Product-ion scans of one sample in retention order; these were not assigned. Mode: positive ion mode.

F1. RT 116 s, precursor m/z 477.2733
70.0675:9
141.1164:11
151.0668:11
157.0998:9
158.1161:10
168.0680:10
169.0721:13
183.1590:8
188.0479:10
191.1196:8
201.0893:9
214.0596:13
229.1576:100
230.1633:9
234.1550:8
237.1247:31
243.1349:11
244.0999:28
249.0970:31
250.0916:10
251.1511:7
252.0914:9
256.1253:8
259.0819:10
262.1174:10
263.0698:10
280.1786:11
298.1807:11
322.1089:8
341.2260:8
346.1356:11
358.1869:14
376.2090:8
378.1301:47
396.2303:8
469.3497:9

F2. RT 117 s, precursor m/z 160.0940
91.0572:56
92.0511:62
95.0571:65
105.0348:83
115.0581:46
116.0516:56
117.0582:100
118.0743:62
119.0786:71
120.0474:42
128.9429:62
130.0672:50
131.0796:46
132.0520:40
142.0797:69
144.0466:87

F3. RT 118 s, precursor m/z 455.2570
84.0486:33
102.0631:6
110.0812:5
120.0753:5
122.0882:5
127.1039:7
129.1022:8
167.0938:11
168.0680:5
169.1341:5
173.1381:7
181.0946:5
186.1212:6
195.0842:12
195.1501:6
197.1319:11
199.1147:5
209.1254:5
213.0929:9
215.1437:100
216.1546:9
217.1488:4
221.0974:4
228.1370:7
230.1827:5
241.0947:4
245.1225:8
255.1062:7
259.1127:5
267.1360:5
282.1345:5
293.1281:6
297.1579:7
339.1334:6
339.2508:5
377.1296:6

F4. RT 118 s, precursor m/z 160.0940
77.0487:44
89.0347:27
91.0608:28
105.0509:26
115.0581:34
117.0611:100
118.0722:80
130.0672:24
142.0721:45
144.0435:37
158.0737:23

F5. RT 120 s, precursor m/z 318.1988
70.0708:28
84.0514:9
86.1003:8
91.0637:9
98.0823:8
120.0870:13
124.0797:13
125.0784:14
146.0579:8
147.0534:7
147.1191:18
148.1220:7
153.1071:16
155.0828:7
156.0846:7
158.0525:10
163.0977:7
164.0515:8
164.1495:7
170.1069:7
171.0643:8
177.0176:11
181.1076:8
182.0651:8
199.1387:8
203.1134:9
226.1581:12
227.1234:30
244.1677:29
282.1602:9
283.1407:12
286.1745:8
300.1745:100
301.1737:16
302.1785:10
304.1651:8

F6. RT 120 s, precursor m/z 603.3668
102.0608:2
136.0765:6
147.0785:10
169.1377:3
170.1568:2
176.9328:2
195.0700:2
197.1326:14
198.1388:2
217.0800:2
217.1714:2
226.1197:2
227.1088:5
231.1023:2
233.1318:5
236.1783:2
244.1332:100
245.1359:11
261.1255:5
291.1344:2
311.1527:2
326.1783:3
342.1928:4
354.1210:2
360.1901:6
361.2026:3
372.1522:2
373.1789:2
399.1921:2
407.1982:8
408.1792:2
413.1945:2
462.5253:2
470.2339:3
504.2465:4
509.0995:2

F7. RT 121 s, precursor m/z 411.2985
110.0678:7
152.0811:4
167.1190:5
171.1532:12
174.0451:4
175.1267:7
182.0909:6
183.1159:7
185.1398:4
197.1319:5
200.1414:9
213.1271:100
214.1333:22
229.1587:5
238.1121:6
255.0553:6
259.1012:5
268.1161:6
298.1147:9
304.1498:6
312.1993:7
346.1774:7
369.1877:8
401.2324:4
407.1786:5

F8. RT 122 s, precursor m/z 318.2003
70.0728:8
93.0790:5
98.0634:19
102.0962:8
110.0953:6
113.0686:6
120.0849:13
121.0921:6
123.1257:9
125.0812:5
126.0712:6
130.0826:11
135.0943:13
147.1143:14
148.1064:6
149.0776:5
153.1017:18
158.0577:10
170.0653:5
181.1001:9
182.0995:7
186.0951:6
187.1312:5
208.1095:6
217.1406:14
227.1225:34
228.1176:9
241.0620:6
244.1712:26
255.1103:6
256.1355:7
258.1798:5
267.1047:6
300.1758:100
301.1782:10
305.1775:7

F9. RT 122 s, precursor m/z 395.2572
70.0723:14
91.0547:9
95.0633:9
110.0759:100
111.0777:16
138.0704:8
155.0949:52
156.1059:8
176.0817:13
179.0929:9
186.1038:8
187.1051:10
187.9867:9
188.0916:8
195.1145:12
199.1224:10
217.1236:43
235.1216:12
235.1900:9
236.1195:9
238.1415:8
248.1156:16
249.1024:44
252.1623:9
255.1062:10
266.1310:85
267.1337:32
285.1402:8
301.1156:10
313.1798:8
314.1806:12
327.1621:9
328.1443:16
345.1693:18
363.1805:20
364.1899:10

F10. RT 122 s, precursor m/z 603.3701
70.0513:1
74.0627:1
98.0650:1
136.0823:7
147.0808:9
169.1381:8
170.1402:1
185.0993:1
197.1353:13
198.1327:3
227.1082:4
233.1342:8
234.1290:1
243.1375:2
244.1342:100
245.1338:6
246.1421:3
261.1270:11
262.1272:2
307.8446:1
326.1746:2
342.1833:2
346.1299:2
347.1387:1
358.1837:2
360.1992:5
361.2036:1
377.1543:1
407.1983:10
408.1958:2
436.1666:1
457.2342:3
486.2497:1
504.2468:5
524.2397:1
571.6007:1

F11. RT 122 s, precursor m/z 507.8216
155.0973:22
159.0970:14
171.1560:15
181.1013:21
182.0909:11
183.1504:12
191.0861:28
199.1147:15
208.1132:28
213.1339:12
217.1227:100
223.1409:11
235.1216:16
237.1271:30
248.1197:14
266.1296:34
267.1277:28
272.1495:13
273.1599:15
278.1019:14
285.0649:12
286.1513:12
314.1782:80
315.1745:17
327.1621:25
328.1839:72
342.1922:13
345.1748:29
346.1606:25
361.1243:12
363.1787:72
429.2057:12
446.2158:12
473.2257:25
474.2153:46
476.2723:26

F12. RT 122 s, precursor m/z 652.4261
86.1034:3
180.1196:4
181.0977:5
183.1539:4
195.1185:3
198.1299:3
207.1034:5
208.1144:13
209.1074:6
211.1472:5
217.1228:37
218.1282:8
226.1235:5
227.1284:2
244.1361:4
272.1495:2
276.1766:9
278.1687:2
294.1888:3
296.1631:3
303.1828:3
314.1765:100
315.1810:12
321.1974:11
322.1820:10
323.1823:5
339.2072:29
340.2110:2
391.2327:5
419.2320:5
427.2654:7
436.2580:4
485.1540:3
524.3126:5
634.3637:13
635.3580:3

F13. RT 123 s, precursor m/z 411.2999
71.0713:8
72.0850:9
73.0841:10
84.0895:6
98.1012:8
110.0745:12
116.0791:6
130.0454:8
146.0887:5
171.1503:16
197.1229:6
211.1457:8
213.1292:100
214.1166:15
229.1683:5
233.0832:6
241.1016:5
253.1856:5
261.1276:5
266.1679:8
267.1255:8
292.1794:8
298.0596:5
302.0676:5
401.1302:5
408.0279:5

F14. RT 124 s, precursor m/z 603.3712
70.0691:2
130.0542:1
136.0792:7
140.0735:1
147.0806:10
169.1384:14
170.1403:1
197.1330:19
226.1211:2
227.1075:3
228.0963:1
233.1332:15
244.1349:100
245.1383:13
261.1303:4
262.1333:1
291.1371:2
326.1757:1
327.1772:1
332.2084:1
333.2083:1
342.1912:2
360.1935:8
361.1997:1
403.2141:1
407.1960:9
408.2029:3
409.2083:1
429.7476:1
441.2442:1
457.2410:3
487.2063:1
489.2571:1
504.2455:5
505.2518:2
506.2509:1

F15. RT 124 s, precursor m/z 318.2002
70.0713:15
71.0820:8
85.0861:12
91.0548:10
101.1101:8
102.0587:7
112.0966:7
120.0824:8
125.0764:24
127.0896:8
130.0765:10
136.1039:7
139.1397:8
151.1002:10
156.0800:10
163.0733:9
170.1035:8
181.1042:37
187.1314:11
217.1294:8
226.1582:13
227.1253:64
228.1206:14
237.1591:8
244.1713:25
245.1768:13
254.1279:14
255.1169:22
257.1159:9
272.1447:11
276.1072:9
282.1774:11
283.1466:7
300.1752:100
301.1804:46
314.1848:7

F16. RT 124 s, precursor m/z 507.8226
70.0713:15
110.0777:22
155.0987:18
181.1039:9
191.0875:14
195.1200:8
208.1127:18
209.1077:9
217.1228:100
218.1271:11
235.1203:13
237.1217:30
246.1259:13
248.1240:9
264.1338:9
266.1277:61
272.1407:15
296.1593:9
314.1774:74
315.1803:17
318.1573:10
322.1758:11
327.1572:12
328.1867:17
328.6891:18
335.1893:9
345.1671:15
346.1598:26
351.1885:10
363.1817:44
446.2194:12
473.2195:17
474.2164:49
475.2265:9
476.2666:11
491.2438:21

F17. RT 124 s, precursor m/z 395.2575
70.0716:12
110.0753:55
123.0621:9
130.0600:7
155.0967:62
166.0743:11
176.0883:9
181.0978:11
183.1631:8
199.1132:19
207.1117:11
209.1046:18
213.1441:8
217.1227:43
218.1203:15
225.1241:7
229.0527:7
235.1187:8
238.1287:14
248.1291:7
249.1031:33
251.1513:8
252.1602:7
254.1198:7
266.1283:100
267.1239:9
282.0704:8
287.2000:8
296.1577:14
300.1594:9
314.1680:12
315.1798:13
328.1440:13
339.1983:10
345.1574:7
363.1736:29

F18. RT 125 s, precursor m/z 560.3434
70.0725:2
86.1009:5
101.0737:2
121.9404:1
159.0872:2
168.0733:4
171.0894:1
185.0954:4
186.0934:1
197.1327:1
199.1148:2
203.1055:23
211.1458:3
213.1295:2
215.1473:1
217.1232:100
218.1232:10
225.1337:2
229.1588:2
230.1151:2
231.1022:42
232.1073:7
233.1060:1
245.1183:4
284.1403:1
292.1687:2
300.1653:2
328.1653:2
330.2057:5
331.2216:2
344.1783:1
345.1940:2
346.2175:2
368.2130:1
439.9825:1
557.2227:1

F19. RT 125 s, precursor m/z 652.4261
169.1357:4
180.1153:6
181.1009:7
183.1474:5
206.0915:4
208.1128:23
209.1039:5
210.1190:4
213.1255:4
217.1210:46
226.1232:12
233.1320:4
235.1217:5
245.0770:5
248.0973:4
276.1797:12
279.0382:4
294.1818:6
296.1683:6
303.1767:4
304.1906:4
314.1769:100
315.1737:12
321.1939:5
322.1877:18
323.1861:6
328.6744:5
339.2104:21
387.1477:5
391.2381:9
427.2491:5
428.2690:4
436.2527:9
524.2838:4
634.3616:13
635.3417:9

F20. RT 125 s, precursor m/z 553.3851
147.0783:20
167.0862:5
169.1724:3
183.1555:15
184.1093:3
195.0812:8
196.0715:4
197.1392:3
201.1277:8
211.1478:21
212.1061:19
213.1029:5
215.1567:3
221.1031:3
227.1039:5
229.1590:9
230.1217:3
241.1513:3
244.1341:100
245.1320:6
247.2973:4
268.1685:3
284.1510:3
300.6736:5
309.1452:5
310.2234:3
314.1735:3
322.1205:6
326.2119:3
327.1756:22
329.2294:3
343.2074:6
389.0690:3
407.2612:6
440.2543:6
450.6625:3

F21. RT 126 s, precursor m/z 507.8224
70.0696:17
86.1003:8
110.0751:30
155.0967:30
180.1162:9
181.1044:11
183.1513:9
191.0849:19
195.1125:13
208.1161:9
209.0934:16
213.1290:11
217.1244:100
218.1224:33
226.1210:8
235.1246:16
237.1235:15
246.1327:10
249.1047:14
266.1305:35
272.1548:10
286.1440:10
295.1488:10
296.1649:8
300.1530:23
301.1526:8
314.1747:76
315.1780:9
328.1845:21
345.1726:17
346.1596:28
363.1826:33
446.2261:12
473.2329:24
474.2141:31
491.2357:14

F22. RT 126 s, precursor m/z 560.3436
70.0700:7
86.0975:4
138.9667:3
140.0790:6
141.1013:3
147.1020:4
159.1011:3
161.9924:4
169.0989:7
183.1484:4
185.0964:8
187.0702:4
197.1140:4
203.1084:27
204.1046:5
217.1222:100
218.1245:12
219.1296:5
229.1436:6
231.1034:67
232.1017:7
244.1448:6
245.1158:21
263.1424:6
270.1133:6
304.1539:4
308.2026:4
316.1649:4
327.1737:4
330.2061:7
335.6794:5
348.1875:6
360.1953:9
426.5029:5
471.2849:7
514.2468:5

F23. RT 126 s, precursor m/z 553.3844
86.0995:2
110.0745:3
116.0791:2
126.0569:2
139.0870:3
147.0784:8
148.0754:2
169.1356:7
177.7817:2
183.1547:12
184.1092:4
197.1245:4
198.1296:3
211.1487:19
212.1155:4
215.1565:3
227.1048:3
229.1624:8
244.1343:100
245.1344:16
252.0914:2
264.2165:2
270.2810:3
286.1852:2
292.2012:2
308.2026:2
310.2137:3
310.3100:2
327.1753:3
333.2430:2
343.1984:3
353.1980:2
408.2726:2
440.2595:5
441.2578:3
448.8373:2

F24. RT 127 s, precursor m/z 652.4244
84.0837:6
129.1094:6
148.0599:8
181.0943:7
185.0964:7
195.1145:20
196.0862:11
197.1279:10
208.1095:31
209.0853:8
210.1096:6
217.1187:23
218.1212:9
229.1683:8
244.1397:21
251.1107:8
254.1196:7
280.1359:8
290.1998:7
296.1538:10
303.1987:9
314.1767:100
315.1818:18
316.1743:9
322.1864:20
325.1821:6
339.2026:30
379.1959:7
390.0878:8
391.2446:10
401.7049:7
411.2402:7
471.2019:7
482.9662:7
634.3727:10
636.3853:7

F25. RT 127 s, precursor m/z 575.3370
98.0634:15
104.0537:13
115.0878:15
120.0893:24
171.0643:13
172.0829:12
195.1115:29
203.1191:13
215.1405:13
217.1396:65
218.1447:21
226.1231:26
230.1149:13
234.1115:25
244.1469:21
245.1323:72
246.1338:58
247.1468:23
264.1336:14
266.1263:13
273.0862:12
304.2095:14
324.1647:17
331.1659:29
337.1291:12
339.1990:12
342.1830:12
358.0904:15
371.1989:18
385.7190:14
411.2661:13
428.2166:100
429.2218:32
444.2577:16
448.2568:17
470.2266:15

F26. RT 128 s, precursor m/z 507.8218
86.1001:9
115.0921:12
168.1007:9
180.1128:9
181.1086:11
191.0875:19
194.0915:9
201.1250:15
206.0910:9
208.1143:23
213.1255:36
217.1230:100
218.1226:19
223.1249:14
233.1119:11
235.1232:16
237.1225:11
245.1270:9
246.1231:12
249.0996:11
252.1772:9
266.1319:13
279.1333:10
287.1559:9
292.1243:9
314.1754:55
318.1577:9
328.1586:11
342.6869:10
345.1689:10
346.1657:26
363.1810:40
431.2276:9
448.2829:17
474.2269:12
491.2542:16

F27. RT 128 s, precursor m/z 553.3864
70.0683:2
72.0848:3
115.0921:1
126.0602:2
130.0517:3
131.0574:1
133.0718:2
141.1086:1
147.0796:17
155.1618:1
169.1353:5
183.1553:13
184.1539:3
197.1343:3
211.0712:2
211.1481:24
212.1431:5
215.1404:1
226.1192:2
227.1096:3
229.1556:6
230.1192:2
244.1336:100
245.1387:13
246.1385:1
264.2209:3
285.1396:2
297.7619:2
310.2143:5
327.8536:2
343.2055:6
344.1982:3
373.1411:2
391.2209:1
407.2697:4
440.2568:3

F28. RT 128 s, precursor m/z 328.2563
70.0695:33
74.0625:10
83.0638:9
84.0735:7
110.0809:6
116.0788:6
129.1091:8
141.1616:9
153.1438:6
154.1630:7
169.1455:17
181.1003:7
183.0551:7
183.1554:20
184.1174:7
190.0364:9
198.1351:7
211.0063:6
211.1555:7
212.1282:7
212.7599:11
215.1441:100
216.1462:8
217.1240:7
220.0737:7
229.1551:30
230.1574:6
235.1504:6
236.0309:7
244.1691:9
248.1795:7
251.0546:8
296.1582:10
299.1163:7
304.1311:8
322.1854:10

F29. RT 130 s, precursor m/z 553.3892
70.0684:2
130.0547:3
147.0808:13
169.1389:4
183.1542:11
197.1317:2
211.1487:24
212.1496:3
227.1072:6
244.1351:100
245.1354:10
246.1384:1
292.2038:2
310.2172:5
343.2005:3
407.2657:1
440.2502:1

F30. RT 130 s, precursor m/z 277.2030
70.0691:82
71.0745:9
72.0885:14
84.0476:41
86.0996:42
98.0595:17
99.0629:7
100.0741:7
103.0675:9
109.0800:6
115.0920:31
124.1104:9
126.0565:17
130.0552:24
133.0570:6
135.0940:8
137.0762:8
147.0810:55
151.1273:6
165.1420:8
166.1230:11
167.0773:8
167.1597:16
169.1369:46
183.1542:97
184.1522:8
194.1152:9
197.1300:15
198.1260:7
211.1485:100
212.1501:19
227.1062:47
244.1391:53
245.1360:11
248.1693:6
264.2138:19

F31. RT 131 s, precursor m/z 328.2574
70.0725:20
82.0676:5
86.1015:24
87.1024:8
98.0631:9
110.0742:7
136.0067:8
147.0761:6
169.1383:13
182.0990:6
183.1485:14
184.1726:4
189.0664:9
190.0368:5
197.1671:5
199.1051:6
207.1078:5
209.0939:5
214.9632:5
215.1440:100
216.1427:17
227.1244:21
229.1577:42
230.1665:7
240.1517:7
251.1706:4
268.0566:7
275.1962:6
276.1750:11
302.1776:5
309.0304:5
321.0564:6
322.1766:7

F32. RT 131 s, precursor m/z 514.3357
70.0669:6
72.0794:7
127.0891:26
155.0847:70
159.0779:26
169.1344:11
183.1445:11
187.0770:23
197.1346:40
200.1137:6
211.1451:8
213.1196:9
229.1590:19
236.1385:8
243.1384:37
244.1439:9
247.9183:6
254.1539:14
256.1360:14
257.1355:8
278.0798:6
283.1432:11
284.1280:100
285.1287:18
302.1362:9
303.1756:8
318.1657:9
351.1913:7
355.1966:11
369.1986:11
383.1948:24
397.2028:16
415.2198:80
416.2240:15
468.2886:6
503.2498:7

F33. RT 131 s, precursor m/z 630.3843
125.0923:5
130.0523:4
147.0837:8
147.1611:7
169.1020:4
177.1104:5
185.1133:4
186.1467:4
194.1269:4
213.1225:5
214.1100:4
217.1379:5
227.1074:12
229.1194:4
234.1055:4
240.1349:9
243.1262:5
244.1334:100
245.1308:7
246.1397:5
258.1688:4
283.1946:4
303.0869:5
304.1753:4
309.2194:6
346.1408:6
359.2120:4
369.1848:10
376.2254:4
387.1998:12
391.2037:16
393.2025:4
415.2114:4
433.1886:4
513.2196:5
612.3337:8

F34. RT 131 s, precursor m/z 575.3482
98.0631:15
120.0830:23
156.1398:12
167.1268:13
211.1451:32
213.1277:25
216.0964:24
217.1346:100
218.1303:29
226.1216:24
233.1215:15
234.1374:15
244.1347:32
245.1358:57
251.1504:15
266.1183:13
304.2036:31
322.1766:17
331.1591:55
332.1674:17
332.2654:13
341.1858:14
342.1633:13
346.1408:15
350.2050:35
411.2095:19
428.2131:93
429.2219:18
446.2740:19
447.2578:36
448.2568:36
518.8377:15
528.5524:13
530.2983:26
531.3166:17
558.2863:18

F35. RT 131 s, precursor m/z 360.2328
70.0698:7
103.8974:5
104.0799:6
131.1303:5
175.1141:5
187.0871:13
193.0981:7
201.1339:4
202.1386:5
204.0735:6
209.1216:10
211.0803:7
212.0630:5
213.1225:9
229.1556:100
230.1580:15
243.1342:5
244.1191:8
247.1208:14
258.0869:5
263.1833:12
281.1923:4
287.1774:7
297.0692:5
305.1210:6
315.1788:7
343.2179:4

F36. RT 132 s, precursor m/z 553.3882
70.0674:4
72.0849:2
86.1018:3
120.0845:1
129.1093:2
130.0543:3
131.0649:2
136.0814:3
147.0798:13
169.1422:4
183.1553:11
184.1539:4
197.1331:4
211.1501:23
212.1465:2
213.1281:3
227.1093:7
229.1604:8
241.1574:2
244.1353:100
245.1338:12
246.1372:3
272.1563:1
282.2348:1
292.2047:2
309.1528:2
310.2151:4
311.2129:3
323.7007:1
325.1890:2
328.2003:2
343.2073:2
352.1204:1
368.1715:1
408.1177:1
440.2527:3

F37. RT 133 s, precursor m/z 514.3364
84.0836:5
102.0571:5
120.0892:9
127.0854:5
155.0875:29
159.0817:12
169.1390:14
187.0780:26
197.1326:40
198.1384:6
200.0820:7
205.0859:6
229.1565:19
237.1194:8
243.1362:22
244.1432:12
254.1520:11
256.1374:15
261.1460:11
266.1208:10
267.1201:7
284.1292:84
285.1232:8
300.1633:13
302.1380:10
314.6703:6
318.1760:9
351.1917:5
355.1972:10
369.2223:7
383.1936:7
397.2191:13
401.2065:6
415.2259:100
416.2253:13
420.1812:6

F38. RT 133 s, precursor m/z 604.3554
72.0849:7
116.0763:12
136.0804:27
137.0819:4
169.1410:43
197.1344:29
198.1381:10
201.1205:4
205.1372:4
217.1171:4
227.1065:61
228.1140:7
229.1222:16
233.1328:64
234.1338:15
245.1188:11
246.1278:5
261.1296:100
262.1289:7
291.1341:4
293.1160:7
298.1875:6
314.1810:4
326.1761:74
327.1784:10
342.1853:10
344.1855:9
360.1959:33
361.1997:10
441.2392:31
442.2498:4
461.2405:9
489.2414:56
490.2375:16
507.2519:4
581.7793:4

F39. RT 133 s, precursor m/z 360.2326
70.0646:7
84.0895:4
86.1002:5
104.0601:11
125.0783:6
157.1134:6
181.1088:8
193.0896:5
197.1317:4
199.1505:4
208.1277:6
214.1291:7
217.1379:9
218.1398:5
225.1376:6
228.0502:4
229.1603:100
230.1604:24
231.1575:8
233.1609:5
240.1226:5
242.0723:5
245.1165:6
247.1133:13
249.1346:7
251.1307:6
253.1854:6
263.1415:5
282.1877:4
284.1506:4
304.1315:4
309.1767:4
312.2215:4
314.1617:6
316.1760:7
337.6674:4

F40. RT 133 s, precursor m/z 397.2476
70.0700:7
110.0811:7
111.0797:11
116.0721:15
120.0892:8
138.0905:11
139.0793:8
144.1230:7
155.0985:10
157.1373:7
165.1062:7
167.1518:13
174.0954:12
183.1460:10
192.1165:8
199.1055:9
200.1592:7
211.0900:9
211.1548:7
217.1208:7
225.1046:9
229.1614:100
230.1600:10
244.1794:8
245.1265:9
253.1550:11
265.0354:8
265.1080:8
266.1293:26
288.1509:7
294.0999:7
307.0844:10
308.1241:7
329.1711:10
346.1890:8
363.1740:8

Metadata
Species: Pseudomonas aeruginosa
Acquired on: microTOF LC
Genotype: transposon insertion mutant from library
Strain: PA14
Extract: ethyl acetate/methanol
Study: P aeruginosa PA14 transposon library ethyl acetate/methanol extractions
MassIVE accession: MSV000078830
